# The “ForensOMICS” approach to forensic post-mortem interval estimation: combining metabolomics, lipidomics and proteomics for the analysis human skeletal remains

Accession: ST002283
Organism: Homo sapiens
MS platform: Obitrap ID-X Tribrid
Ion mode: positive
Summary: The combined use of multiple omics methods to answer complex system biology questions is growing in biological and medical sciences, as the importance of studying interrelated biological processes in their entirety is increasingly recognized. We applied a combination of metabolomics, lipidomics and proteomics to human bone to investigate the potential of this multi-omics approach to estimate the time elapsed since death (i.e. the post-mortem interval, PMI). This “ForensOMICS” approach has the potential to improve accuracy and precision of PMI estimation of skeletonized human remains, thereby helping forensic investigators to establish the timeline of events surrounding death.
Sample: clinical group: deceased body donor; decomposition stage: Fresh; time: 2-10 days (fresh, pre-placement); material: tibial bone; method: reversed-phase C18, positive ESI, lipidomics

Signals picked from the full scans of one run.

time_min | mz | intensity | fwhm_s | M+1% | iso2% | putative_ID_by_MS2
1.64 | 476.3066 | 1.0e7 | 3 | 24 | - |
1.64 | 432.2804 | 9.8e6 | 3 | 22 | 3 |
1.64 | 520.3325 | 8.8e6 | 3 | 25 | - |
1.64 | 388.2546 | 7.7e6 | 3 | 14 | - |
1.64 | 564.3583 | 5.8e6 | 3 | 29 | - | C24H54NO13+
1.64 | 437.2359 | 4.9e6 | 2 | 21 | - |
1.64 | 608.3846 | 4.3e6 | 4 | 29 | - | C26H58NO14+
1.64 | 393.2102 | 4.2e6 | 2 | - | - |
1.64 | 481.2621 | 3.9e6 | 2 | - | - |
1.64 | 652.4108 | 2.6e6 | 6 | 34 | - | C28H62NO15+
1.64 | 525.2877 | 2.6e6 | 2 | 30 | - |
1.64 | 569.3130 | 2.0e6 | 2 | - | - |
1.88 | 936.5664 | 2.8e6 | 7 | 58 | 20 |
1.88 | 980.5927 | 2.2e6 | 5 | 63 | 18 |
1.94 | 804.4884 | 5.2e6 | 3 | 58 | 16 |
1.94 | 848.5141 | 4.7e6 | 5 | 52 | 16 |
1.94 | 760.4623 | 4.0e6 | 5 | 49 | 12 |
1.94 | 892.5403 | 3.7e6 | 6 | 60 | 14 |
1.98 | 716.4363 | 2.3e6 | 6 | 44 | 10 |
1.99 | 672.4102 | 2.1e6 | 5 | 44 | 10 |
2.02 | 519.3214 | 7.0e6 | 5 | 34 | - |
2.08 | 864.5239 | 2.5e6 | 5 | 60 | 15 |
2.08 | 908.5504 | 2.0e6 | 6 | 60 | 21 |
2.09 | 501.4415 | 2.3e6 | 4 | 45 | - |
2.09 | 820.4982 | 2.1e6 | 4 | 51 | 21 |
2.11 | 668.4210 | 3.1e6 | 6 | 35 | 10 | C32H62NO13+
2.11 | 766.5302 | 2.0e6 | 6 | 46 | 14 |
2.16 | 678.4779 | 2.3e6 | 5 | 38 | - |
2.17 | 494.3241 | 2.9e6 | 6 | 28 | 6 |
2.17 | 634.4519 | 2.5e6 | 6 | 37 | - | C33H64NO10+
2.22 | 520.3393 | 7.0e6 | 6 | 30 | 5 | LPC 18:2, C26H50NO7P [M+H]+
2.22 | 614.4829 | 3.4e6 | 12 | 35 | 8 |
2.22 | 448.2906 | 2.7e6 | 5 | 27 | 6 |
2.25 | 546.3995 | 2.2e6 | 5 | 33 | - | C29H56NO8+
2.26 | 672.5250 | 3.2e6 | 5 | 38 | 10 |
2.26 | 730.5669 | 2.7e6 | 6 | 46 | 8 |
2.26 | 688.5197 | 2.5e6 | 6 | 36 | 6 |
2.32 | 644.4937 | 2.5e6 | 8 | 37 | 8 |
2.33 | 530.3473 | 7.7e6 | 5 | 33 | 9 |
2.33 | 788.6084 | 2.3e6 | 6 | 45 | - |
2.36 | 556.4411 | 5.0e6 | 5 | 31 | - |
2.36 | 600.4676 | 4.0e6 | 6 | 30 | - |
2.36 | 821.5690 | 2.1e6 | 6 | 74 | - |
2.36 | 843.5817 | 2.1e6 | 3 | 77 | - |
2.40 | 496.3394 | 1.4e8 | 6 | 27 | 5 |
2.40 | 518.3214 | 7.3e6 | 5 | 28 | 5 |
2.42 | 512.4154 | 2.8e6 | 11 | 25 | - |
2.42 | 777.5432 | 2.5e6 | 8 | 44 | - |
2.42 | 799.5563 | 2.1e6 | 7 | 68 | - |
2.44 | 544.3369 | 2.3e6 | 6 | 32 | 6 | LPC 18:1, C26H52NO7P [M+Na]+
2.45 | 522.3550 | 5.2e7 | 7 | 29 | 4 | LPC 18:1, C26H52NO7P [M+H]+
2.46 | 402.3581 | 9.4e6 | 5 | 26 | 3 | C23H48NO4+
2.46 | 755.5304 | 3.4e6 | 7 | - | - |
2.46 | 468.3895 | 2.6e6 | 7 | 29 | 6 |
2.49 | 756.0321 | 2.9e6 | 7 | 52 | - |
2.50 | 733.5175 | 5.1e6 | 6 | 80 | - |
2.51 | 711.5046 | 5.6e6 | 6 | 78 | - |
2.53 | 480.3449 | 5.5e6 | 5 | 25 | - | C24H50NO6P [M+H]+
2.55 | 689.4914 | 6.0e6 | 8 | 83 | - |
2.56 | 667.4786 | 8.1e6 | 6 | 69 | - |
2.56 | 510.3553 | 3.3e6 | 7 | 25 | 6 |
2.59 | 645.4654 | 6.3e6 | 6 | 73 | - |
2.60 | 482.3607 | 9.9e6 | 6 | 27 | 5 | C24H53NO6P+
2.60 | 623.4522 | 5.7e6 | 7 | 70 | - |
2.62 | 508.3760 | 1.1e7 | 7 | 31 | 5 |
2.67 | 601.4391 | 5.4e6 | 7 | 66 | - |
2.67 | 546.3998 | 2.8e6 | 6 | 31 | - |
2.68 | 360.3110 | 1.5e7 | 4 | 23 | 3 |
2.68 | 579.4259 | 5.3e6 | 6 | 63 | - |
2.73 | 557.4127 | 3.6e6 | 7 | 60 | - |
2.75 | 535.3998 | 3.3e6 | 6 | 52 | - |
2.78 | 524.3705 | 8.2e7 | 6 | 29 | 5 | LPC 18:0, C26H54NO7P [M+H]+
2.78 | 546.3527 | 3.1e6 | 6 | 30 | 6 | LPC 18:0, C26H54NO7P [M+Na]+
2.78 | 513.3872 | 2.9e6 | 6 | 46 | - |
2.82 | 491.3743 | 2.0e6 | 6 | 48 | - |
2.83 | 791.5591 | 6.1e6 | 7 | 89 | - |
2.83 | 813.5721 | 5.2e6 | 5 | 82 | - |
2.83 | 835.5850 | 3.2e6 | 7 | 81 | - |
2.83 | 964.7128 | 2.5e6 | 3 | 58 | 17 |
2.83 | 550.3864 | 2.5e6 | 6 | 34 | 8 | LPC 20:1, C28H56NO7P [M+H]+
2.87 | 430.3893 | 5.4e6 | 6 | 24 | 5 | C25H52NO4+
2.88 | 769.5462 | 6.6e6 | 7 | 88 | - |
2.88 | 482.3243 | 4.5e6 | 6 | 26 | 4 |
2.92 | 747.5332 | 9.3e6 | 7 | 82 | - |
2.92 | 876.6602 | 2.3e6 | 4 | 40 | - |
2.96 | 725.5202 | 1.1e7 | 7 | 91 | - |
2.96 | 431.3844 | 5.4e6 | 5 | 25 | 4 |
2.99 | 703.5070 | 1.2e7 | 7 | 83 | - |
2.99 | 628.1942 | 2.2e6 | 5 | 65 | 36 |
3.03 | 681.4940 | 1.0e7 | 7 | 78 | - |
3.06 | 659.4811 | 1.1e7 | 8 | 71 | - |
3.08 | 510.3918 | 3.2e6 | 6 | 26 | - | C26H57NO6P+
3.12 | 637.4678 | 1.6e7 | 5 | 70 | - |
3.12 | 615.4547 | 1.6e7 | 5 | 67 | - |
3.12 | 466.3293 | 2.7e6 | 3 | 31 | - | C23H48NO6P [M+H]+
3.12 | 700.5565 | 2.4e6 | 2 | 39 | - |
3.12 | 792.0610 | 2.2e6 | 2 | 21 | - |
3.12 | 746.5619 | 2.2e6 | 2 | - | - |
3.12 | 644.4938 | 2.2e6 | 2 | 37 | - |
3.18 | 593.4417 | 9.7e6 | 6 | 69 | - |
3.18 | 1168.8486 | 3.1e6 | 2 | 69 | 24 |
3.22 | 571.4285 | 7.8e6 | 7 | 58 | - |
3.25 | 1124.8224 | 2.2e6 | 6 | 67 | 26 |
3.28 | 413.3242 | 4.0e6 | 5 | 27 | - |
3.29 | 549.4157 | 6.4e6 | 7 | 62 | - |
3.29 | 1080.7964 | 3.6e6 | 6 | 53 | 21 |
3.33 | 527.4027 | 4.9e6 | 7 | 55 | - |
3.33 | 1036.7703 | 3.5e6 | 5 | 59 | 26 |
3.40 | 505.3902 | 3.4e6 | 6 | 56 | - |
3.40 | 992.7443 | 2.7e6 | 5 | 52 | 21 |
3.45 | 948.7181 | 2.1e6 | 9 | 55 | - |
3.52 | 904.6921 | 4.8e6 | 3 | 51 | 13 |
3.52 | 702.2134 | 2.6e6 | 6 | 58 | 54 |
3.52 | 730.2445 | 2.6e6 | 2 | 67 | 59 |
3.57 | 860.6655 | 4.6e6 | 5 | 49 | 13 |
3.66 | 816.6401 | 3.0e6 | 5 | 46 | 13 |
3.74 | 772.6135 | 3.0e6 | 5 | 43 | 13 |
3.74 | 436.3423 | 2.5e6 | 4 | 26 | - |
3.83 | 371.3161 | 2.3e6 | 5 | 24 | - | Di(2-ethylhexyl) adipate, C22H42O4 [M+H]+
4.01 | 368.4257 | 2.2e6 | 6 | 27 | 5 |
4.45 | 464.3736 | 1.2e7 | 21 | 32 | 6 |
4.45 | 419.3161 | 6.0e6 | 24 | 27 | 5 |
4.45 | 441.2978 | 2.6e6 | 25 | 34 | 4 |
4.82 | 655.4905 | 5.6e6 | 4 | - | - |
4.82 | 671.4857 | 2.8e6 | 7 | 51 | - |
4.82 | 441.2977 | 2.3e6 | 5 | 29 | - |
4.82 | 653.4748 | 2.0e6 | 3 | 51 | - |
4.85 | 678.5658 | 4.2e6 | 5 | 41 | 10 | C41H72O6 [M+NH4]+
4.85 | 656.4939 | 2.6e6 | 4 | 26 | - |
4.85 | 676.5505 | 2.0e6 | 5 | 47 | - |
4.85 | 650.5349 | 2.0e6 | 5 | - | - | C39H68O6 [M+NH4]+
4.90 | 508.4360 | 3.9e6 | 5 | 32 | - |
5.06 | 676.5504 | 2.4e6 | 7 | 54 | - |
5.21 | 702.5358 | 2.7e6 | 8 | - | - |
5.28 | 675.5431 | 2.0e7 | 7 | 43 | 10 | SM 32:1;O2, C37H75N2O6P [M+H]+
5.33 | 790.5875 | 2.1e6 | 2 | - | - |
5.38 | 670.5609 | 2.6e6 | 9 | 39 | - |
5.42 | 701.5590 | 1.5e7 | 7 | 42 | 10 | C39H78N2O6P+
5.45 | 696.5769 | 7.0e6 | 10 | 46 | 14 | C41H78NO7+
5.45 | 673.5002 | 2.2e6 | 11 | 49 | 12 |
5.47 | 668.5457 | 4.1e6 | 14 | 41 | - |
5.58 | 431.3522 | 2.1e7 | 6 | 31 | 5 | C28H47O3+
5.58 | 476.4100 | 5.3e6 | 6 | 34 | 6 | C30H54NO3+
5.61 | 680.5816 | 5.1e6 | 6 | 47 | 12 |
5.61 | 617.5134 | 2.2e6 | 10 | 43 | 9 |
5.64 | 652.5506 | 2.7e6 | 7 | 46 | - |
5.68 | 531.4074 | 3.7e7 | 6 | 35 | 6 | C30H59O5S+
5.68 | 553.3893 | 6.3e6 | 6 | 32 | 5 | C30H58NaO5S+
5.70 | 576.4649 | 3.4e7 | 7 | 36 | - | C32H66NO5S+
5.77 | 678.5659 | 5.0e6 | 8 | 45 | - |
5.84 | 689.5588 | 2.0e7 | 6 | 42 | 10 |
5.84 | 703.5070 | 5.1e6 | 16 | - | - |
5.84 | 681.9958 | 4.1e6 | 16 | - | - |
5.84 | 658.5098 | 3.5e6 | 12 | 43 | - |
5.84 | 652.5508 | 3.5e6 | 8 | - | - |
5.84 | 667.4788 | 3.2e6 | 10 | - | - |
5.84 | 791.5589 | 2.7e6 | 16 | - | - |
5.84 | 623.4522 | 2.7e6 | 15 | - | - |
5.84 | 712.0064 | 2.2e6 | 16 | - | - |
5.84 | 814.0739 | 2.1e6 | 14 | - | - |
5.96 | 678.5662 | 7.6e6 | 4 | 47 | - |
6.04 | 719.5692 | 4.5e6 | 6 | 48 | 13 | C39H79N2O7P [M+H]+
6.10 | 659.9829 | 4.4e6 | 41 | - | - |
6.10 | 769.5465 | 3.9e6 | 21 | 42 | - |
6.10 | 711.5048 | 3.0e6 | 21 | - | - |
6.10 | 601.4391 | 2.9e6 | 26 | - | - |
6.10 | 704.5102 | 2.2e6 | 9 | - | - |
6.10 | 623.9539 | 2.1e6 | 21 | 47 | - |
6.25 | 850.6751 | 2.2e6 | 12 | 64 | - |
6.31 | 447.3835 | 5.5e6 | 6 | 32 | 5 | C29H51O3+
6.41 | 703.5746 | 4.8e8 | 6 | 44 | 11 |
6.42 | 725.5561 | 1.7e7 | 7 | - | - |
6.46 | 726.5595 | 7.7e6 | 7 | 22 | - |
6.50 | 732.5505 | 2.4e6 | 10 | 42 | - |
6.55 | 729.5902 | 7.9e6 | 7 | 45 | 12 | C41H82N2O6P+
6.55 | 1194.8158 | 4.3e6 | 5 | 87 | 41 |
6.67 | 659.4812 | 5.3e6 | 40 | 32 | 4 |
6.67 | 747.5333 | 4.9e6 | 27 | - | - |
6.67 | 615.4546 | 4.7e6 | 40 | - | - |
6.67 | 704.0090 | 4.0e6 | 38 | - | - |
6.67 | 637.9697 | 3.9e6 | 37 | - | - |
6.67 | 791.5589 | 3.0e6 | 12 | 75 | - |
6.67 | 689.4915 | 2.6e6 | 138 | 75 | - |
6.67 | 527.4025 | 2.3e6 | 40 | 19 | - |
6.67 | 680.5820 | 2.1e6 | 19 | 52 | - |
6.67 | 712.0064 | 2.0e6 | 39 | - | - |
6.68 | 758.5688 | 1.6e7 | 4 | 44 | 16 | PC 34:2, C42H80NO8P [M+H]+
6.68 | 725.5205 | 4.3e6 | 88 | 91 | - |
6.68 | 549.4157 | 2.3e6 | 40 | - | - |
6.69 | 593.4418 | 3.9e6 | 40 | 58 | - |
6.69 | 571.4284 | 3.2e6 | 40 | 58 | - |
6.69 | 615.9564 | 3.1e6 | 42 | 42 | - |
6.69 | 579.4261 | 2.0e6 | 40 | 26 | - |
6.70 | 637.4680 | 4.7e6 | 40 | - | - |
6.74 | 784.5843 | 2.9e6 | 6 | 46 | 12 |
6.77 | 510.4879 | 5.3e6 | 6 | 38 | 6 | Cer 32:1;O2, C32H63NO3 [M+H]+
6.77 | 492.4777 | 4.3e6 | 6 | 31 | - | C32H62NO2+
6.81 | 705.5899 | 4.9e7 | 5 | 45 | 11 | SM 34:0;O2, C39H81N2O6P [M+H]+
6.83 | 640.5872 | 3.6e6 | 6 | 53 | 14 |
6.87 | 536.5037 | 6.5e6 | 6 | 38 | - |
6.87 | 518.4933 | 3.6e6 | 6 | 42 | 9 | C34H64NO2+
6.93 | 536.1653 | 2.0e6 | 5 | 40 | 27 |
6.95 | 717.5904 | 2.1e7 | 5 | 43 | 12 |
7.03 | 667.9804 | 2.1e6 | 39 | - | - |
7.07 | 748.0349 | 3.3e6 | 38 | - | - |
7.07 | 645.4654 | 2.8e6 | 28 | - | - |
7.07 | 711.5048 | 2.3e6 | 37 | - | - |
7.13 | 937.7515 | 3.2e6 | 11 | - | - |
7.13 | 980.7736 | 2.3e6 | 12 | 55 | - |
7.13 | 978.7586 | 2.0e6 | 10 | - | - |
7.18 | 934.7329 | 6.1e6 | 9 | 59 | - |
7.18 | 908.7172 | 4.3e6 | 8 | 67 | - |
7.21 | 936.7473 | 5.8e6 | 11 | - | - |
7.21 | 656.5820 | 2.2e6 | 6 | 49 | 10 |
7.21 | 938.7602 | 2.1e6 | 12 | - | - |
7.23 | 962.7635 | 7.7e6 | 17 | 66 | - |
7.23 | 546.4856 | 2.6e6 | 2 | 41 | - |
7.25 | 524.5037 | 5.4e6 | 5 | 38 | 7 | C33H65NO3 [M+H]+
7.25 | 506.4932 | 3.9e6 | 6 | 37 | - | C33H64NO2+
7.27 | 632.5245 | 2.8e6 | 7 | 39 | 10 | DG 36:5, C39H66O5 [M+NH4]+
7.27 | 682.5977 | 2.7e6 | 9 | - | - |
7.34 | 988.7799 | 6.1e6 | 14 | 68 | - |
7.36 | 734.5692 | 1.7e7 | 5 | 44 | 13 |
7.37 | 990.7932 | 4.5e6 | 19 | 52 | - |
7.39 | 960.7489 | 5.6e6 | 14 | 61 | - |
7.43 | 731.6059 | 6.5e7 | 6 | 47 | 12 | SM 36:1;O2, C41H83N2O6P [M+H]+
7.43 | 760.5844 | 2.4e7 | 6 | 48 | 14 | C42H82NO8P [M+H]+
7.43 | 753.5876 | 2.9e6 | 5 | 45 | 12 |
7.46 | 946.7677 | 3.4e6 | 31 | 57 | - |
7.46 | 974.7973 | 2.5e6 | 23 | 55 | - |
7.46 | 918.7376 | 2.3e6 | 28 | 63 | - |
7.53 | 783.6372 | 2.7e6 | 7 | - | - | C45H87N2O6P [M+H]+
7.57 | 757.6215 | 3.9e6 | 7 | 48 | - | C43H86N2O6P+
7.57 | 972.7843 | 5.3e6 | 23 | 67 | - |
7.57 | 944.7534 | 5.2e6 | 23 | 58 | - |
7.60 | 786.6004 | 9.5e6 | 6 | 45 | 16 | C44H85NO8P+
7.60 | 809.6527 | 3.5e6 | 7 | 55 | - |
7.70 | 638.6078 | 2.6e6 | 6 | 45 | 10 | C40H80NO4+
7.72 | 561.5042 | 3.0e6 | 5 | 20 | - |
7.73 | 1076.0302 | 3.2e6 | 4 | 89 | 31 | C68H135N2O6+
7.74 | 1098.0121 | 2.6e6 | 4 | 79 | 33 |
7.75 | 538.5189 | 9.6e7 | 5 | 38 | 7 | Cer 34:1;O2, C34H67NO3 [M+H]+
7.75 | 520.5086 | 5.7e7 | 5 | 39 | 7 | C34H66NO2+
7.75 | 733.6215 | 1.1e7 | 4 | 48 | 12 | SM 36:0;O2, C41H85N2O6P [M+H]+
7.75 | 560.5008 | 7.6e6 | 5 | - | - |
7.75 | 583.5767 | 3.1e6 | 4 | 34 | 10 |
7.75 | 594.5088 | 3.1e6 | 4 | 42 | 10 |
7.75 | 970.7687 | 3.0e6 | 15 | 59 | - |
7.75 | 942.7376 | 2.4e6 | 12 | 57 | - |
7.75 | 610.1835 | 2.1e6 | 4 | 54 | 42 |
7.76 | 668.6185 | 5.5e6 | 4 | 43 | 13 | C41H82NO5+
7.78 | 608.5245 | 6.3e6 | 8 | 42 | 9 |
7.84 | 992.8075 | 2.6e6 | 10 | 62 | - |
7.84 | 564.5347 | 2.6e6 | 5 | 44 | - | Cer 36:2;O2, C36H69NO3 [M+H]+
7.84 | 948.7837 | 2.6e6 | 10 | 68 | - |
7.85 | 964.7784 | 1.0e7 | 5 | 60 | 30 |
7.86 | 941.7048 | 2.4e6 | 5 | - | - |
7.88 | 745.6216 | 2.4e6 | 6 | 42 | 14 | SM 37:1;O2, C42H85N2O6P [M+H]+
7.89 | 708.5110 | 1.6e8 | 9 | 48 | 12 |
7.89 | 736.5424 | 6.1e6 | 9 | 47 | 12 |
7.89 | 722.5261 | 2.3e6 | 8 | 43 | - |
7.89 | 773.5373 | 2.3e6 | 7 | 59 | 17 |
7.92 | 680.4796 | 1.6e8 | 6 | 48 | 11 |
7.92 | 685.4349 | 6.0e6 | 7 | 44 | 10 |
7.93 | 663.4535 | 2.1e8 | 6 | 48 | 11 |
7.94 | 634.5401 | 2.0e7 | 8 | 45 | 11 |
7.97 | 746.6051 | 2.4e6 | 7 | 43 | - |
7.99 | 962.7643 | 2.1e7 | 14 | - | - |
8.00 | 967.7192 | 4.9e6 | 9 | 60 | - |
8.03 | 936.7485 | 9.5e6 | 17 | 59 | - |
8.04 | 975.8038 | 7.1e6 | 16 | - | - |
8.04 | 540.5348 | 5.5e6 | 5 | 36 | 8 |
8.05 | 963.7677 | 1.3e7 | 14 | - | - |
8.06 | 990.7953 | 1.4e7 | 9 | 68 | - |
8.08 | 921.7569 | 4.6e6 | 15 | - | - |
8.16 | 946.7692 | 1.5e7 | 19 | 59 | - |
8.16 | 974.8002 | 1.2e7 | 16 | - | - |
8.16 | 972.7849 | 8.6e6 | 16 | 58 | - |
8.16 | 920.7532 | 7.1e6 | 15 | - | - |
8.16 | 552.5349 | 3.4e6 | 5 | 41 | 10 | Cer 35:1;O2, C35H69NO3 [M+H]+
8.16 | 925.7089 | 2.2e6 | 15 | 51 | - |
8.16 | 952.7315 | 2.1e6 | 19 | - | - |
8.19 | 951.7247 | 3.4e6 | 19 | - | - |
8.20 | 762.6003 | 3.4e6 | 4 | 41 | 14 | PC 34:0, C42H84NO8P [M+H]+
8.24 | 550.6285 | 4.7e6 | 5 | 42 | 8 |
8.24 | 764.6392 | 2.5e6 | 11 | 47 | - |
8.25 | 958.8050 | 3.7e6 | 8 | 62 | - |
8.25 | 930.7735 | 2.9e6 | 19 | 66 | - |
8.25 | 788.6157 | 6.7e6 | 5 | 50 | 12 | PC 36:1, C44H86NO8P [M+H]+
8.25 | 918.7379 | 4.7e6 | 19 | 59 | - |
8.27 | 759.6370 | 3.0e7 | 6 | 47 | 12 | C43H87N2O6P [M+H]+
8.30 | 949.7114 | 2.2e6 | 16 | 50 | - |
8.30 | 746.5622 | 2.1e6 | 84 | - | - |
8.32 | 811.6679 | 6.2e7 | 5 | 53 | 15 | C47H91N2O6P [M+H]+
8.32 | 944.7535 | 7.7e6 | 20 | 70 | - |
8.32 | 833.6494 | 2.2e6 | 5 | 52 | 16 |
8.33 | 790.6539 | 2.5e6 | 12 | 56 | - |
8.35 | 938.7638 | 8.4e6 | 16 | 64 | - |
8.35 | 966.7929 | 8.2e6 | 15 | 50 | - |
8.36 | 785.6525 | 2.9e7 | 6 | 51 | 14 | C45H90N2O6P+
8.36 | 824.6596 | 2.4e6 | 7 | 54 | - |
8.37 | 992.8106 | 8.1e6 | 14 | - | - |
8.39 | 964.7794 | 1.2e7 | 27 | 67 | - |
8.39 | 969.7362 | 2.8e6 | 20 | 53 | - |
8.39 | 660.5560 | 2.4e6 | 5 | 49 | 14 |
8.40 | 993.8145 | 5.7e6 | 14 | - | - |
8.40 | 928.7581 | 3.2e6 | 8 | 73 | - |
8.40 | 956.7888 | 3.1e6 | 8 | 70 | - |
8.40 | 584.5246 | 2.9e6 | 4 | 44 | - | DG 32:1, C35H66O5 [M+NH4]+
8.40 | 762.6235 | 2.7e6 | 14 | 58 | - |
8.43 | 916.7223 | 2.2e6 | 16 | - | - |
8.44 | 942.7376 | 2.8e6 | 9 | - | - |
8.46 | 788.6396 | 4.1e6 | 8 | 56 | - |
8.46 | 816.6705 | 3.0e6 | 8 | 61 | 16 |
8.48 | 977.8194 | 4.2e6 | 7 | - | - |
8.48 | 728.6020 | 2.4e6 | 5 | - | - |
8.50 | 575.5029 | 6.5e6 | 4 | 41 | 9 | C37H67O4+
8.51 | 754.6183 | 6.8e6 | 5 | 53 | 22 |
8.51 | 615.4942 | 4.5e6 | 6 | 45 | 9 |
8.51 | 782.6469 | 4.2e6 | 6 | 48 | 14 |
8.51 | 666.6394 | 2.2e6 | 4 | 46 | - |
8.51 | 792.6337 | 2.1e6 | 6 | 53 | - |
8.51 | 752.6388 | 2.1e6 | 15 | 51 | - |
8.51 | 717.6218 | 2.1e6 | 12 | - | - |
8.52 | 809.6678 | 2.4e6 | 11 | - | - |
8.55 | 610.5400 | 2.7e7 | 7 | 39 | 9 |
8.55 | 808.6638 | 4.5e6 | 14 | - | - |
8.56 | 780.6340 | 9.2e6 | 10 | 49 | - |
8.56 | 761.6523 | 2.0e6 | 5 | 50 | - | SM 38:0;O2, C43H89N2O6P [M+H]+
8.57 | 566.5503 | 1.1e7 | 5 | 39 | 9 | Cer 36:1;O2, C36H71NO3 [M+H]+
8.57 | 601.5187 | 9.2e6 | 6 | 47 | 12 |
8.57 | 736.6080 | 2.2e6 | 11 | 48 | - |
8.58 | 548.5400 | 5.3e6 | 5 | 43 | 16 |
8.59 | 636.5558 | 8.7e7 | 6 | 44 | 11 | DG 36:3, C39H70O5 [M+NH4]+
8.59 | 664.5871 | 1.1e7 | 6 | 44 | 11 |
8.59 | 641.5112 | 7.7e6 | 6 | 42 | 10 |
8.59 | 619.5292 | 3.0e6 | 6 | 43 | - | C39H71O5+
8.63 | 799.6680 | 1.2e7 | 5 | 52 | 15 | C46H92N2O6P+
8.63 | 922.7682 | 9.7e6 | 22 | 60 | - |
8.63 | 716.6183 | 3.9e6 | 12 | - | - | C45H82NO5+
8.63 | 921.7567 | 3.9e6 | 27 | - | - |
8.63 | 927.7260 | 2.1e6 | 23 | 43 | - |
8.64 | 948.7841 | 1.5e7 | 23 | 62 | - |
8.64 | 976.8144 | 6.2e6 | 15 | - | - |
8.64 | 839.6785 | 3.8e6 | 6 | - | - |
8.64 | 840.6883 | 3.6e6 | 6 | 57 | 15 |
8.64 | 896.7520 | 3.4e6 | 9 | 61 | - |
8.64 | 778.6543 | 2.2e6 | 15 | 60 | - |
8.67 | 806.6495 | 9.6e6 | 6 | 56 | - | C48H88NO8+
8.67 | 773.6524 | 9.5e6 | 6 | 47 | 11 | C44H89N2O6P [M+H]+
8.67 | 838.6754 | 6.0e6 | 8 | - | - |
8.67 | 866.7057 | 5.0e6 | 7 | 47 | 27 |
8.67 | 940.7782 | 5.0e6 | 15 | 55 | 19 |
8.67 | 834.6808 | 4.5e6 | 7 | 56 | 20 |
8.67 | 968.8090 | 3.7e6 | 10 | 58 | - |
8.67 | 864.6907 | 2.7e6 | 9 | - | - |
8.72 | 920.7529 | 6.6e6 | 27 | - | - |
8.72 | 974.7997 | 6.2e6 | 19 | 64 | - |
8.72 | 962.7632 | 4.7e6 | 24 | 60 | - |
8.72 | 894.7365 | 2.7e6 | 21 | - | - |
8.72 | 988.7792 | 2.7e6 | 19 | 50 | - |
8.72 | 937.7504 | 2.3e6 | 27 | - | - |
8.72 | 994.8247 | 2.3e6 | 15 | - | - |
8.72 | 960.7480 | 2.1e6 | 35 | 66 | - |
8.72 | 726.5873 | 2.0e6 | 5 | 55 | 34 |
8.76 | 752.6027 | 2.6e6 | 5 | 41 | - |
8.76 | 892.7218 | 2.1e6 | 23 | - | - |
8.77 | 953.7408 | 2.3e6 | 17 | - | - |
8.79 | 820.6650 | 3.2e6 | 6 | 59 | - |
8.79 | 754.6176 | 2.7e6 | 5 | 46 | - |
8.83 | 712.6082 | 2.2e6 | 11 | 42 | - |
8.85 | 970.7677 | 2.4e6 | 19 | - | - |
8.85 | 740.6371 | 2.4e6 | 13 | 56 | - |
8.86 | 804.6699 | 2.3e6 | 10 | 55 | - |
8.86 | 776.6392 | 2.2e6 | 10 | 56 | - |
8.87 | 972.7334 | 2.4e6 | 5 | 63 | 23 | C54H101NO13 [M+H]+
8.88 | 766.6534 | 1.0e7 | 7 | 52 | 13 |
8.88 | 738.6240 | 8.6e6 | 7 | 49 | - |
8.88 | 793.6735 | 7.1e6 | 10 | 28 | - |
8.88 | 850.7100 | 4.1e6 | 16 | 60 | - |
8.88 | 824.6950 | 3.2e6 | 14 | 47 | 29 |
8.88 | 796.6648 | 3.1e6 | 7 | - | - |
8.91 | 764.6392 | 1.6e7 | 11 | 54 | - |
8.91 | 792.6695 | 1.4e7 | 10 | - | - |
8.91 | 822.6800 | 4.6e6 | 13 | 49 | - |
8.92 | 848.6955 | 5.1e6 | 12 | - | - |
8.95 | 813.6833 | 1.7e8 | 6 | 53 | 15 | C47H94N2O6P+
8.95 | 835.6655 | 6.2e6 | 4 | 57 | 12 | C47H93N2NaO6P+
8.95 | 849.6989 | 3.1e6 | 13 | - | - |
8.95 | 919.7407 | 2.4e6 | 20 | - | - |
8.99 | 787.6679 | 1.2e8 | 5 | 50 | 14 |
8.99 | 809.6506 | 4.1e6 | 4 | 46 | 13 |
9.03 | 756.6338 | 5.5e6 | 5 | 48 | 15 |
9.04 | 790.6547 | 1.3e7 | 9 | 58 | - |
9.04 | 818.6854 | 9.1e6 | 8 | 56 | 16 |
9.04 | 876.7263 | 3.9e6 | 19 | 66 | - |
9.04 | 768.6339 | 3.1e6 | 5 | 48 | - |
9.05 | 782.6499 | 2.4e7 | 11 | - | - |
9.05 | 784.6591 | 4.7e6 | 6 | - | - |
9.05 | 794.6493 | 3.3e6 | 6 | 52 | - | C47H84O8 [M+NH4]+
